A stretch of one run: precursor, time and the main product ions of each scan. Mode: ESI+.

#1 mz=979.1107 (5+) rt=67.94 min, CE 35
752.0631 | 40%; 893.8099 | 47%; 959.3237 | 50%; 1109.7283 | 44%; 1156.0068 | 56%; 1156.7264 | 76%; 1191.5115 | 41%; 1320.5555 | 100%
1394.5543 | 56%; 1487.1378 | 98%

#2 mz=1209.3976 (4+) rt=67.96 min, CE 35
1054.6530 | 8%; 1255.2345 | 8%; 1261.5439 | 41%; 1355.7137 | 10%; 1393.5375 | 28%; 1427.3698 | 22%; 1464.2875 | 6%; 1470.4174 | 29%
1475.8898 | 11%; 1476.5624 | 100%

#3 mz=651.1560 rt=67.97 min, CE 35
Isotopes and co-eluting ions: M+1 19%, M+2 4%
271.0984 | 100%; 433.1240 | 5%; 475.1495 | 3%; 519.1394 | 62%; 565.1883 | 7%

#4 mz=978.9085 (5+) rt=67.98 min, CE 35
959.8149 | 33%; 1109.8658 | 55%; 1116.4496 | 36%; 1120.4194 | 36%; 1156.4175 | 100%; 1192.0063 | 79%; 1320.2196 | 83%; 1321.1896 | 48%
1394.2308 | 60%; 1487.0001 | 64%

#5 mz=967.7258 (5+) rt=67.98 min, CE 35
653.9717 | 21%; 830.6037 | 18%; 860.1713 | 47%; 872.5294 | 22%; 946.1262 | 47%; 949.1677 | 32%; 1045.0410 | 29%; 1079.7633 | 16%
1102.6304 | 100%; 1261.1613 | 24%

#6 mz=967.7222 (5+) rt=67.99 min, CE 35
909.3603 | 16%; 946.1049 | 41%; 1017.1669 | 15%; 1045.2689 | 18%; 1054.5593 | 15%; 1102.7280 | 100%; 1107.5261 | 26%; 1211.9563 | 15%
1255.4055 | 14%; 1261.2357 | 31%

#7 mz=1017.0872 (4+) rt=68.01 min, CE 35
531.5186 | 31%; 781.2499 | 36%; 878.5930 | 33%; 946.7054 | 40%; 979.6630 | 38%; 997.0696 | 65%; 1155.5730 | 100%; 1184.0759 | 38%
1247.1240 | 62%; 1248.0918 | 36%

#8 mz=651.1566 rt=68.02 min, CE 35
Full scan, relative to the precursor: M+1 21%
271.0880 | 100%; 433.0214 | 4%; 475.1754 | 4%; 519.1874 | 63%; 565.2285 | 5%

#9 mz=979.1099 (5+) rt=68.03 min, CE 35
633.8386 | 45%; 1116.5195 | 63%; 1155.9302 | 49%; 1156.9604 | 49%; 1191.6326 | 44%; 1192.4572 | 41%; 1320.4796 | 100%; 1321.3896 | 56%
1393.8334 | 55%; 1487.6100 | 58%

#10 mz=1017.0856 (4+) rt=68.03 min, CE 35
777.8869 | 27%; 888.4252 | 25%; 914.2887 | 34%; 970.7393 | 100%; 971.7268 | 44%; 998.9385 | 33%; 1120.6212 | 35%; 1156.0059 | 85%
1198.4634 | 28%; 1247.9077 | 45%

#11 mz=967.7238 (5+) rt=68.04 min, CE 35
872.6585 | 26%; 902.7328 | 9%; 946.2668 | 43%; 950.4429 | 22%; 1017.0882 | 10%; 1054.5630 | 11%; 1070.6597 | 15%; 1102.8182 | 100%
1107.2341 | 21%; 1261.3604 | 20%

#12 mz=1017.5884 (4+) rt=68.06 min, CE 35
308.1025 | 26%; 639.7710 | 43%; 705.3694 | 31%; 760.6394 | 43%; 855.0212 | 28%; 938.3610 | 34%; 987.4783 | 31%; 988.9399 | 100%
1411.0577 | 87%

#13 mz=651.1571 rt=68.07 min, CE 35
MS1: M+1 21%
271.1766 | 100%; 433.1379 | 5%; 475.2227 | 4%; 519.2000 | 66%; 565.2162 | 5%; 632.8181 | 2%

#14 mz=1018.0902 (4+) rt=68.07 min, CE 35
850.6975 | 60%; 869.8939 | 44%; 878.6012 | 37%; 880.1056 | 45%; 970.7878 | 76%; 1063.7927 | 100%; 1121.3729 | 38%; 1155.0815 | 51%
1155.8796 | 54%; 1219.3715 | 46%

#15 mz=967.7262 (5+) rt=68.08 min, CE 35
872.8190 | 16%; 902.4060 | 7%; 909.1087 | 7%; 946.1067 | 37%; 1070.6997 | 9%; 1102.8275 | 100%; 1107.3950 | 23%; 1163.5669 | 7%
1212.2253 | 10%; 1261.3136 | 21%

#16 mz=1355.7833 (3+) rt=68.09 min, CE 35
1198.2878 | 56%; 1218.9100 | 8%; 1231.9131 | 24%; 1247.2683 | 19%; 1247.9326 | 21%; 1404.1614 | 9%; 1460.9292 | 9%; 1647.9823 | 9%
1648.6321 | 13%; 1797.0774 | 100%

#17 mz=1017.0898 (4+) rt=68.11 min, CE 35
420.0834 | 25%; 443.2303 | 31%; 662.3940 | 49%; 715.2163 | 35%; 721.6218 | 25%; 1087.6304 | 27%; 1120.0267 | 29%; 1126.6597 | 43%
1155.7344 | 100%; 1192.7198 | 47%

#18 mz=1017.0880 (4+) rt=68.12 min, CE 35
560.0289 | 25%; 725.2209 | 39%; 768.4039 | 31%; 824.6046 | 35%; 855.7928 | 40%; 878.7761 | 31%; 915.6371 | 33%; 969.7147 | 19%
998.4624 | 25%; 1185.5476 | 100%

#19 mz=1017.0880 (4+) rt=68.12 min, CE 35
737.0837 | 52%; 855.8218 | 33%; 878.9486 | 46%; 884.6152 | 26%; 971.1091 | 29%; 999.7031 | 100%; 1003.0598 | 61%; 1063.4895 | 30%
1154.6763 | 87%; 1584.9059 | 27%

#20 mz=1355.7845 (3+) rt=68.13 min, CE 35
1155.0559 | 8%; 1198.3372 | 59%; 1231.8672 | 11%; 1247.3083 | 22%; 1247.9515 | 18%; 1303.4746 | 10%; 1404.7203 | 8%; 1648.3102 | 14%
1796.9421 | 100%; 1797.7917 | 13%

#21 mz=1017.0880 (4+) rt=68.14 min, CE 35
851.0487 | 44%; 878.6038 | 50%; 913.8989 | 68%; 914.5537 | 60%; 1063.8708 | 84%; 1120.6013 | 100%; 1154.7107 | 71%; 1156.8785 | 79%
1183.4116 | 90%; 1228.0292 | 40%

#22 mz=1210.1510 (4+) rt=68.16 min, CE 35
1054.4495 | 17%; 1163.4072 | 10%; 1251.8500 | 9%; 1261.3793 | 23%; 1355.6224 | 13%; 1393.5319 | 40%; 1427.0477 | 13%; 1470.0657 | 36%
1476.0983 | 100%; 1476.8431 | 11%

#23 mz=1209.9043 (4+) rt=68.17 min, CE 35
644.9177 | 9%; 1163.0896 | 9%; 1191.2869 | 9%; 1261.1589 | 21%; 1355.5850 | 19%; 1387.3066 | 11%; 1393.1688 | 11%; 1426.7629 | 10%
1469.9283 | 16%; 1475.8868 | 100%

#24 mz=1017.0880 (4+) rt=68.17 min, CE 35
567.5256 | 32%; 572.3207 | 30%; 854.6606 | 98%; 963.0620 | 30%; 970.6154 | 27%; 981.3260 | 41%; 998.6233 | 100%; 999.4926 | 41%
1251.5663 | 57%; 1314.3242 | 38%

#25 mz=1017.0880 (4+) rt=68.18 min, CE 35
777.9080 | 39%; 807.1455 | 39%; 879.0715 | 43%; 970.9363 | 100%; 999.4333 | 93%; 1183.0908 | 41%; 1183.8984 | 40%; 1218.9673 | 82%
1268.5569 | 78%; 1269.2423 | 27%

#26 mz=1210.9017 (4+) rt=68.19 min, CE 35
1054.5808 | 7%; 1103.2303 | 6%; 1261.1394 | 12%; 1261.8016 | 25%; 1356.0167 | 13%; 1393.7410 | 27%; 1427.5131 | 21%; 1470.4915 | 27%
1475.9659 | 10%; 1476.6095 | 100%

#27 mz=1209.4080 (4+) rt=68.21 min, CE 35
1045.3260 | 9%; 1164.1705 | 10%; 1255.1483 | 11%; 1261.3612 | 23%; 1355.6534 | 32%; 1393.4484 | 31%; 1427.3612 | 16%; 1464.2894 | 15%
1470.1556 | 35%; 1476.0707 | 100%

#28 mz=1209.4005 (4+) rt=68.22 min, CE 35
1054.3811 | 15%; 1102.5826 | 14%; 1163.2117 | 24%; 1223.3165 | 26%; 1261.1123 | 100%; 1349.3390 | 23%; 1392.9891 | 26%; 1426.8143 | 24%
1469.8419 | 24%; 1475.8536 | 89%

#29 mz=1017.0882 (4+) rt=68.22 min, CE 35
879.1832 | 25%; 973.0193 | 25%; 993.4419 | 40%; 999.4679 | 52%; 1063.6627 | 100%; 1120.5214 | 30%; 1146.9360 | 25%; 1155.5811 | 63%
1268.3857 | 34%; 1522.3345 | 31%

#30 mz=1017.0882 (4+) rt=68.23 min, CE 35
564.2450 | 21%; 752.2405 | 17%; 818.6265 | 19%; 854.5283 | 43%; 869.4045 | 50%; 893.9126 | 39%; 908.1600 | 28%; 962.4548 | 16%
998.5955 | 100%; 999.8779 | 16%

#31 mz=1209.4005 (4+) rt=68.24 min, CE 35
1055.5072 | 4%; 1103.1870 | 5%; 1255.6869 | 5%; 1261.5950 | 35%; 1355.9384 | 7%; 1393.5682 | 13%; 1394.2709 | 5%; 1427.5199 | 22%
1470.6156 | 23%; 1476.5360 | 100%

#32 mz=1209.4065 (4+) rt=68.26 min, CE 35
1054.6509 | 22%; 1165.9774 | 21%; 1190.4048 | 24%; 1261.1903 | 31%; 1367.7655 | 20%; 1393.1178 | 63%; 1426.9050 | 36%; 1451.4230 | 34%
1469.8698 | 34%; 1475.8270 | 100%

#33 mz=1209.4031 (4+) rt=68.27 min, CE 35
1037.6965 | 7%; 1163.1660 | 9%; 1261.2786 | 45%; 1261.9504 | 7%; 1355.7733 | 16%; 1393.3695 | 26%; 1427.0820 | 16%; 1450.8479 | 9%
1470.1837 | 33%; 1476.0214 | 100%

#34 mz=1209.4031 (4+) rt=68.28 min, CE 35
410.4790 | 6%; 1054.4971 | 10%; 1163.4617 | 5%; 1255.4817 | 9%; 1260.9626 | 6%; 1261.5864 | 29%; 1393.4889 | 17%; 1427.1971 | 21%
1470.3196 | 19%; 1476.2825 | 100%

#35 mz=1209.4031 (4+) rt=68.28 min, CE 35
487.4982 | 19%; 666.2139 | 40%; 1127.6005 | 21%; 1136.5630 | 26%; 1190.1998 | 24%; 1193.8494 | 53%; 1219.6090 | 31%; 1393.0323 | 100%
1469.9359 | 37%; 1591.8838 | 22%

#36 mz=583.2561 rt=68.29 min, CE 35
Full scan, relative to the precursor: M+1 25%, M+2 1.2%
209.1241 | 2%; 269.1628 | 5%; 297.1378 | 100%; 298.3145 | 2%; 299.1978 | 10%; 510.3080 | 2%; 539.4033 | 5%; 555.4579 | 2%
565.3558 | 23%; 566.3887 | 4%

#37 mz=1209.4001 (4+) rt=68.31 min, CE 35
410.2448 | 5%; 1054.4685 | 8%; 1102.7209 | 6%; 1255.5197 | 5%; 1261.5410 | 39%; 1355.8945 | 10%; 1393.4586 | 38%; 1426.9624 | 10%
1470.1467 | 22%; 1476.2468 | 100%

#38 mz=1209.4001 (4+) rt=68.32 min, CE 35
1036.7427 | 50%; 1172.9990 | 62%; 1173.6229 | 70%; 1175.3912 | 41%; 1191.1108 | 100%; 1193.5316 | 40%; 1261.4514 | 60%; 1306.8932 | 73%
1475.9135 | 63%; 1601.7401 | 45%

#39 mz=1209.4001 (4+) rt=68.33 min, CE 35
1054.5831 | 9%; 1163.3235 | 8%; 1261.4583 | 40%; 1262.4075 | 6%; 1355.8961 | 14%; 1393.6954 | 29%; 1421.3231 | 6%; 1427.4862 | 25%
1470.3235 | 33%; 1476.3698 | 100%

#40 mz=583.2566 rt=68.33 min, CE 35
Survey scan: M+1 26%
209.1927 | 3%; 237.1657 | 3%; 269.2545 | 6%; 297.1642 | 100%; 299.2278 | 10%; 510.1816 | 3%; 538.3752 | 3%; 539.4213 | 5%
565.3847 | 21%; 566.4665 | 3%

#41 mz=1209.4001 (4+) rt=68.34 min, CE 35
341.3783 | 49%; 410.2333 | 57%; 520.2028 | 49%; 946.6675 | 50%; 1120.9192 | 30%; 1154.8218 | 50%; 1299.3140 | 73%; 1392.3068 | 80%
1648.4401 | 100%

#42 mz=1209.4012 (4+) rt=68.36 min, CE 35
1054.5203 | 5%; 1102.9648 | 8%; 1255.2084 | 6%; 1261.2748 | 22%; 1355.9340 | 8%; 1393.5319 | 17%; 1427.1450 | 16%; 1464.1188 | 6%
1470.3096 | 16%; 1476.2404 | 100%

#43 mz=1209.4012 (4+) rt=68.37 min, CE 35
825.3664 | 52%; 1046.7969 | 64%; 1061.2916 | 87%; 1096.0299 | 76%; 1108.7817 | 58%; 1155.6671 | 70%; 1190.7567 | 70%; 1191.8173 | 52%
1261.4163 | 100%

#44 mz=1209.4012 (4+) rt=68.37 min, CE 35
1054.5208 | 8%; 1255.6409 | 5%; 1261.7157 | 44%; 1356.0531 | 15%; 1387.6486 | 7%; 1393.6902 | 19%; 1427.0925 | 12%; 1427.7062 | 13%
1470.3269 | 20%; 1476.3162 | 100%

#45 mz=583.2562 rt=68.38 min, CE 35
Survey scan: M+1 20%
209.2274 | 3%; 269.2220 | 5%; 297.2010 | 100%; 299.2053 | 9%; 510.4158 | 2%; 523.4339 | 2%; 538.2460 | 2%; 539.5176 | 5%
565.3538 | 22%; 566.3448 | 5%

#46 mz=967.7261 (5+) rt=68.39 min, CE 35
491.9628 | 20%; 833.5536 | 27%; 860.4691 | 27%; 909.3323 | 35%; 945.9946 | 60%; 1045.0590 | 38%; 1054.7283 | 32%; 1102.6001 | 100%
1164.6438 | 30%; 1168.1858 | 21%

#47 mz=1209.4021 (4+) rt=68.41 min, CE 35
1054.4099 | 8%; 1255.5562 | 9%; 1261.4132 | 31%; 1262.2141 | 6%; 1355.9257 | 13%; 1393.6497 | 24%; 1427.3239 | 20%; 1464.3516 | 5%
1470.3693 | 29%; 1476.3683 | 100%

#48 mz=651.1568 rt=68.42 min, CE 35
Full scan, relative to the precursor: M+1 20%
271.0756 | 100%; 403.2760 | 2%; 433.0923 | 4%; 475.1885 | 3%; 519.1378 | 61%; 565.2790 | 5%; 633.4374 | 2%

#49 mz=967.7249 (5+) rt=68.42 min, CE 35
750.9033 | 8%; 872.7190 | 10%; 935.0520 | 10%; 946.2974 | 22%; 950.0726 | 8%; 1045.0646 | 11%; 1102.7185 | 100%; 1103.6937 | 13%
1107.1392 | 29%; 1165.0869 | 8%

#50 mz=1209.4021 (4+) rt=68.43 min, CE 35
1054.6241 | 6%; 1103.0425 | 5%; 1163.3962 | 6%; 1255.9816 | 7%; 1261.7084 | 29%; 1355.8865 | 9%; 1393.9696 | 32%; 1427.4562 | 21%
1470.6129 | 23%; 1476.5573 | 100%

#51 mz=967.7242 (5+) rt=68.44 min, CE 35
372.2276 | 12%; 633.7967 | 20%; 806.5361 | 23%; 885.1669 | 21%; 898.1674 | 59%; 935.0561 | 16%; 948.9478 | 20%; 1016.7720 | 31%
1102.7061 | 100%; 1106.9601 | 41%

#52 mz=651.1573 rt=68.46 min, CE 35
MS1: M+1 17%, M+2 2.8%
271.0771 | 100%; 433.1356 | 4%; 475.2296 | 4%; 501.2161 | 2%; 519.1965 | 80%; 565.2155 | 6%; 632.6232 | 2%

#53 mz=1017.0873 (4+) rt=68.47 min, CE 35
816.7738 | 28%; 855.1772 | 33%; 970.7312 | 29%; 973.8140 | 40%; 981.7742 | 20%; 989.2303 | 24%; 1155.4443 | 100%; 1163.2876 | 23%
1189.0398 | 20%; 1268.5933 | 20%

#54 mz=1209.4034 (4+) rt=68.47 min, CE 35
415.2826 | 94%; 1068.5930 | 81%; 1162.6626 | 75%; 1190.4205 | 100%

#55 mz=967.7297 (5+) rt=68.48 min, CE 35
860.0339 | 20%; 863.4594 | 32%; 902.4123 | 24%; 909.1422 | 35%; 946.2700 | 28%; 949.4490 | 34%; 1102.4182 | 100%; 1212.2767 | 37%
1261.0778 | 40%; 1318.2115 | 21%

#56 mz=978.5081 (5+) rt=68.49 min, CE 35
1109.8938 | 58%; 1116.4562 | 52%; 1121.0139 | 91%; 1156.5316 | 100%; 1189.0901 | 48%; 1191.9189 | 61%; 1320.0868 | 70%; 1320.9778 | 79%
1393.8025 | 77%; 1487.4637 | 87%

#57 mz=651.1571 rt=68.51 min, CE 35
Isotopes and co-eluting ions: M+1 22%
271.0844 | 100%; 433.1671 | 5%; 475.2552 | 3%; 519.1264 | 69%; 565.1660 | 6%; 633.3849 | 2%

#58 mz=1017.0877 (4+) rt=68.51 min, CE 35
855.5411 | 24%; 879.1698 | 25%; 882.5228 | 21%; 887.4650 | 21%; 914.1737 | 100%; 974.3129 | 26%; 1095.1284 | 31%; 1119.9950 | 56%
1155.8718 | 38%; 1290.2595 | 28%

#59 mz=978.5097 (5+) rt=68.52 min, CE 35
893.6730 | 43%; 1121.2985 | 63%; 1156.3503 | 100%; 1188.7448 | 40%; 1192.1891 | 63%; 1320.4559 | 76%; 1321.2604 | 44%; 1393.9266 | 81%
1487.1290 | 65%; 1487.9442 | 49%

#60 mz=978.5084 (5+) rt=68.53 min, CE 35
752.2632 | 41%; 959.2159 | 41%; 1121.0990 | 78%; 1156.4559 | 100%; 1191.8999 | 40%; 1311.3259 | 46%; 1320.9165 | 95%; 1394.0165 | 62%
1486.4988 | 68%; 1487.4490 | 52%

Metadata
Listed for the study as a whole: Petroselinum crispum, blank sample
Mass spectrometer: LTQ-FT (Thermo Fisher Scientific)
Run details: tissue: shoot; organism: Petroselinum crispum; cultivar: Paramount
Project: LC-MS analysis of parsley
